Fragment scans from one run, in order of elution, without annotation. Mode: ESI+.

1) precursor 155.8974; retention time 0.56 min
abundant (> 20 %): 139.903 155.899
less abundant (5–20 %): 55.934 56.968 75.024 115.050
low abundance (≤ 5 %): 129.891 141.909

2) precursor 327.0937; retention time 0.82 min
abundant (> 20 %): 56.952 71.930 77.039 97.906 107.046 122.029 129.872 147.087 153.050 162.881
less abundant (5–20 %): 181.100 321.251

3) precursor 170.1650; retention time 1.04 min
abundant (> 20 %): 50.009 51.017 54.028 65.031 74.007 75.015
less abundant (5–20 %): 52.013 62.009 63.016 66.025 76.009
low abundance (≤ 5 %): 55.047 61.995 64.011 77.029 89.027 91.032 102.023 115.043

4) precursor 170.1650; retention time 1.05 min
abundant (> 20 %): 51.017 54.028 65.031 74.006 75.014
less abundant (5–20 %): 50.010 52.012 55.011 63.015 66.025 75.002 76.010 77.031
low abundance (≤ 5 %): 64.013 64.021 66.036 73.002 91.044 100.005 102.022

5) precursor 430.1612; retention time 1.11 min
abundant (> 20 %): 56.042 58.060 81.024 137.008
less abundant (5–20 %): 53.033 55.011 57.028 59.060 70.057 76.085 84.034 98.048 106.043 107.000 109.015
low abundance (≤ 5 %): 79.045 113.057 122.080 149.059 204.053 208.045 272.022

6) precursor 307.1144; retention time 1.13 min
abundant (> 20 %): 51.017 53.032 81.023 93.046 104.037 128.048 154.049
less abundant (5–20 %): 56.938 77.033
low abundance (≤ 5 %): 121.014

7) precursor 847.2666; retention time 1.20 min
abundant (> 20 %): 159.034 229.032 253.028 255.042 271.040 400.043 417.068
less abundant (5–20 %): 160.039 187.024 227.056 237.040 238.040 254.034 272.039 281.023 282.025 372.054 389.076 399.052 418.067 419.078 435.074

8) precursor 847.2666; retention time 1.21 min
abundant (> 20 %): 159.034 229.031 253.028 254.030 271.038 389.073 400.047 417.067 435.078
less abundant (5–20 %): 170.023 185.007 187.024 210.031 230.034 238.049 255.041 272.038 281.020 372.048 418.073 420.070 436.071

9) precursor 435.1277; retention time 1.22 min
abundant (> 20 %): 55.050 88.022 96.042 98.094 115.054 123.082 132.045 158.062 158.099 173.973 222.127 289.066
low abundance (≤ 5 %): 137.077

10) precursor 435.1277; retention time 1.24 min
abundant (> 20 %): 60.041 90.034 141.041 143.089 163.062 170.059 171.102 176.104 183.973 187.034 190.086 253.006 269.889
less abundant (5–20 %): 55.015 67.053 136.051 142.063 161.111 213.063

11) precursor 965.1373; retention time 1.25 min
abundant (> 20 %): 325.950 332.032 347.055 348.059 383.006 426.010 483.068 537.997
less abundant (5–20 %): 289.995 290.009 291.003 326.953 331.036 364.995 381.999 384.011 447.053 465.058 466.060 484.073 519.985 539.000

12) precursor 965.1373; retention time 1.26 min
abundant (> 20 %): 291.003 325.951 326.951 331.033 332.027 347.054 348.058 383.009 426.014 465.057 483.068 484.068 537.996
less abundant (5–20 %): 246.994 290.002 346.045 374.043 381.995 384.008 519.985 521.013 536.988

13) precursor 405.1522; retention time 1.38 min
abundant (> 20 %): 55.048 71.041 77.029 79.044 83.036 91.044 95.039 95.076 103.042 107.071 117.055 120.049 123.028 132.070 141.050 147.023 148.037 150.077 163.049
less abundant (5–20 %): 69.027 107.038 181.043

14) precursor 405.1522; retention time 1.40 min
abundant (> 20 %): 67.045 69.026 78.033 91.041 93.057 95.037 105.060 107.039 116.048 117.049 124.037 127.036 128.047 131.073 132.081 156.077
less abundant (5–20 %): 71.039 77.030 79.046 119.073 145.063 153.052

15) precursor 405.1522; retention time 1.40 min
abundant (> 20 %): 51.016 59.062 67.048 71.040 72.039 77.029 79.043 81.022 91.044 92.045 95.039 119.072 124.028 129.052 131.069 133.047 141.049 142.060 159.067 188.066
less abundant (5–20 %): 147.037 189.070

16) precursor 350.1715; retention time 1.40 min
abundant (> 20 %): 53.032 55.011 55.048 58.058 72.072 81.025 98.084 107.001 109.017 137.008
less abundant (5–20 %): 56.008 56.044 60.037 70.058 84.034 138.008
low abundance (≤ 5 %): 57.033 59.061 73.074 92.042 108.007 114.080

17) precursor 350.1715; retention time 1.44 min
abundant (> 20 %): 53.032 55.012 55.048 56.044 58.058 70.056 72.072 81.025 84.035 98.086 109.016 137.008
less abundant (5–20 %): 56.005 57.026 60.040 65.029 72.036 82.029 98.049 105.060 107.002 136.020

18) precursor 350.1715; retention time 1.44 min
abundant (> 20 %): 53.031 55.048 56.007 56.043 57.028 57.046 58.058 72.072 74.052 81.025 109.017 137.007
less abundant (5–20 %): 60.037 72.036 73.037 79.045 82.028 92.045 98.087 106.995 119.038 346.103

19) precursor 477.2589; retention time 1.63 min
abundant (> 20 %): 55.017 56.049 60.044 69.035 70.065 75.056 77.036 91.054 98.057 107.049 110.069 113.070 129.068 133.063 137.059 145.059 154.076 156.086 159.078 161.096 162.064 172.087

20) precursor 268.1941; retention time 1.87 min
abundant (> 20 %): 77.030 91.043 118.051 167.054 168.059
less abundant (5–20 %): 65.031 66.038 78.033 80.040 93.048 107.048 115.040 117.044 127.036 128.047 130.047 139.037 154.047 166.047 169.065 182.073 183.069

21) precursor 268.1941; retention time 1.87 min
abundant (> 20 %): 66.037 91.043 107.047 115.039 118.051 166.045 167.053 168.060 169.066 181.054
less abundant (5–20 %): 51.016 65.029 77.029 78.036 106.052 116.049 117.046 128.047 139.038 143.061 154.045 182.065

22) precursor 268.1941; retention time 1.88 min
abundant (> 20 %): 65.032 66.038 77.029 91.043 92.037 93.048 117.046 118.053 143.061 166.046 167.053 168.059 169.071 182.071
less abundant (5–20 %): 51.016 79.047 105.041 106.053 127.039 128.050 129.055 183.073

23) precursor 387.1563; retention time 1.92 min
abundant (> 20 %): 77.030 79.045 91.044 105.059
less abundant (5–20 %): 103.043 106.061
low abundance (≤ 5 %): 51.016 53.033 55.048 65.031 69.025 80.050 104.048 119.071

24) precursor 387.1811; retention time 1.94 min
abundant (> 20 %): 77.030 79.045 103.043 105.058
less abundant (5–20 %): 91.044 106.060
low abundance (≤ 5 %): 78.033 80.047 93.059 104.046

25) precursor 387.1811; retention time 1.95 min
abundant (> 20 %): 77.030 79.045 103.042 105.058
less abundant (5–20 %): 51.017 80.049 91.044 106.061
low abundance (≤ 5 %): 65.031 78.034 93.058 104.046 105.096

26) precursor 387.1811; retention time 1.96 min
abundant (> 20 %): 77.030 79.045 105.059
less abundant (5–20 %): 91.044 103.043 106.060
low abundance (≤ 5 %): 51.018 65.033 78.033 80.048 92.047 104.045

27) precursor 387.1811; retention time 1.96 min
abundant (> 20 %): 77.030 79.046 105.059
less abundant (5–20 %): 91.044 103.042 106.062
low abundance (≤ 5 %): 51.017 53.033 65.031 80.047 93.057

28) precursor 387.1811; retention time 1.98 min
abundant (> 20 %): 77.030 79.046 103.044 105.058
less abundant (5–20 %): 51.017 78.032 91.045 106.063
low abundance (≤ 5 %): 80.049 104.049

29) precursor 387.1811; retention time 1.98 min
abundant (> 20 %): 77.030 79.045 103.042 105.057
less abundant (5–20 %): 65.031 91.044 106.062
low abundance (≤ 5 %): 51.016 78.032 119.034

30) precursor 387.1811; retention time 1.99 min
abundant (> 20 %): 77.052 79.068 105.088
less abundant (5–20 %): 51.032 91.069 103.072
low abundance (≤ 5 %): 53.048 65.050 104.076 106.090

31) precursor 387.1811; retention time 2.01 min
abundant (> 20 %): 77.052 79.068 103.072 105.089
less abundant (5–20 %): 91.068
low abundance (≤ 5 %): 51.031 53.048 65.050 78.056 80.069 106.088

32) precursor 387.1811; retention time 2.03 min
abundant (> 20 %): 77.030 79.045 103.042 105.058
less abundant (5–20 %): 106.060
low abundance (≤ 5 %): 51.017 65.030 80.048 91.044 104.046

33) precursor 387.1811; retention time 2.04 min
abundant (> 20 %): 77.029 79.046 103.044 105.059
less abundant (5–20 %): 65.032 78.032 91.044
low abundance (≤ 5 %): 51.017 63.016 80.048 104.044 106.061

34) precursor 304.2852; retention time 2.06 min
abundant (> 20 %): 56.043 57.062 88.066
less abundant (5–20 %): 55.048 57.050 58.058 74.051 86.049 90.044 261.983
low abundance (≤ 5 %): 119.070 128.048

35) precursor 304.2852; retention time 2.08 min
abundant (> 20 %): 56.044 57.064 88.068
less abundant (5–20 %): 55.049 68.043 72.929 90.047 115.038 116.048 195.081
low abundance (≤ 5 %): 91.044

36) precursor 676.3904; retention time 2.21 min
abundant (> 20 %): 59.051 124.038 128.031 174.129 181.096 197.046 227.096 308.101 310.137 330.220 345.210 373.209 386.239 391.222 392.223 403.234 416.212 430.239 432.246 460.245 478.243 479.242

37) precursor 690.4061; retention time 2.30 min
abundant (> 20 %): 105.067 110.022 121.036 128.030 135.090 149.071 174.130 222.100 226.112 227.099 254.069 281.111 314.121 329.204 332.146 340.107 345.209 373.210 391.216 448.237 478.254 486.266

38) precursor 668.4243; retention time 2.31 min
abundant (> 20 %): 55.048 60.037 72.072 74.052 86.087 159.092 236.172
less abundant (5–20 %): 56.043 57.064 67.047 81.061 97.065 97.089 102.043 107.072 114.080 121.086 125.057 138.076 162.108 163.129 164.127

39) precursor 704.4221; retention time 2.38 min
abundant (> 20 %): 79.055 98.022 105.069 121.036 128.030 174.127 202.092 211.069 215.061 241.111 306.136 345.217 346.216 363.216 391.215 392.221 402.242 416.209 419.234 432.245 442.214 488.273

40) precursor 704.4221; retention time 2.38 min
abundant (> 20 %): 89.061 119.049 124.031 128.034 146.071 154.046 164.027 167.087 171.111 182.041 185.052 195.111 197.048 241.119 354.118 373.207 391.217 416.209 433.241 448.233 460.231 478.244

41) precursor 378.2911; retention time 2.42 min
abundant (> 20 %): 55.054 93.057 107.060 119.061 167.073 168.079 184.099
less abundant (5–20 %): 81.057 92.050 108.068 117.044 117.055 118.053 169.082 183.088 185.099 195.092
low abundance (≤ 5 %): 77.039 94.062 128.063 141.070 166.066

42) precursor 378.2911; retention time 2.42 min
abundant (> 20 %): 55.054 107.059 167.072 168.079 183.091 184.100
less abundant (5–20 %): 90.033 92.048 93.057 108.068 119.059 166.066 185.104 195.091
low abundance (≤ 5 %): 53.039 65.040 80.050 118.054 143.073 157.092 169.084 211.111

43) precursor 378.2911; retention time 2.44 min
abundant (> 20 %): 55.055 93.056 107.061 167.075 168.079 184.100
less abundant (5–20 %): 92.049 119.060 166.066 169.086 183.089 185.104 195.093 210.107 212.119
low abundance (≤ 5 %): 80.050 81.053 108.067 115.052 117.057 118.051 120.064

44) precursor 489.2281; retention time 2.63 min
abundant (> 20 %): 105.057
less abundant (5–20 %): 77.029 79.044 91.043 103.042 106.060
low abundance (≤ 5 %): 93.058 119.034

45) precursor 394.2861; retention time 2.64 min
abundant (> 20 %): 55.049 93.047 106.041 107.048 134.034 167.056 168.059 183.073 184.078
less abundant (5–20 %): 65.032 80.040 81.048 92.038 108.057 118.039 120.066 130.049 133.024 156.064 166.047 181.057 185.080

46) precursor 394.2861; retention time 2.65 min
abundant (> 20 %): 55.047 80.039 81.046 92.038 93.046 106.040 107.048 120.066 134.029 167.050 183.068 184.076
less abundant (5–20 %): 65.031 66.037 94.049 108.053 135.078 166.042 168.061 181.055 185.081 211.060

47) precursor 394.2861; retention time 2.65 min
abundant (> 20 %): 55.049 66.037 80.040 92.040 93.047 106.016 106.041 106.049 107.049 108.054 134.033 183.072 184.080
less abundant (5–20 %): 118.040 118.052 129.053 135.078 166.049 167.056 169.067 182.063 185.085

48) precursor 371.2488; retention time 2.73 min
abundant (> 20 %): 339.186 340.188
less abundant (5–20 %): 157.087 158.093 182.095 184.110 325.169
low abundance (≤ 5 %): 341.194

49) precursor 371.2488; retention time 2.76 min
abundant (> 20 %): 339.185 340.190
less abundant (5–20 %): 156.079 157.087 158.094 182.097 184.109 198.126 325.165 341.196
low abundance (≤ 5 %): 119.042 129.069 159.097 166.065 168.077 181.086 199.135 296.136 299.148 326.171 327.181 338.174

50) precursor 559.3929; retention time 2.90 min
abundant (> 20 %): 158.094 184.108 198.128 199.133 341.198 355.219 356.220 357.233 371.248 372.253 514.320 515.316
less abundant (5–20 %): 170.094 172.108 174.125 214.158 358.228 484.271 498.282 499.295 528.332 530.342

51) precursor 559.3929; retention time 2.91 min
abundant (> 20 %): 158.096 198.126 199.133 341.197 355.215 356.223 357.230 371.248 372.251 498.289 514.320 515.324 528.332
less abundant (5–20 %): 157.086 174.128 183.103 184.109 315.183 484.279 499.294 513.318 529.336

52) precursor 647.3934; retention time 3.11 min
abundant (> 20 %): 61.026 93.064 172.090 446.382 481.269
less abundant (5–20 %): 105.066 344.405 465.196

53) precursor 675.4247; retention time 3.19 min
abundant (> 20 %): 69.034 73.026 85.027 91.055 105.071 119.049 121.065
less abundant (5–20 %): 57.070 83.048 93.068 107.057 130.064 174.128
low abundance (≤ 5 %): 675.422

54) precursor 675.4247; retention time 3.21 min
abundant (> 20 %): 69.032 93.071 105.068 154.123 174.127 175.128 197.104 323.106 416.271 663.421
less abundant (5–20 %): 250.105 271.226 303.178 372.258

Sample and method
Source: Antarctic bacteria
Acquired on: Agilent QTOF
Medium: ES
Dataset: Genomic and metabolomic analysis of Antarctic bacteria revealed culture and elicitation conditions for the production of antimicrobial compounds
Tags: Metabolome, Antarctic, Bacteria
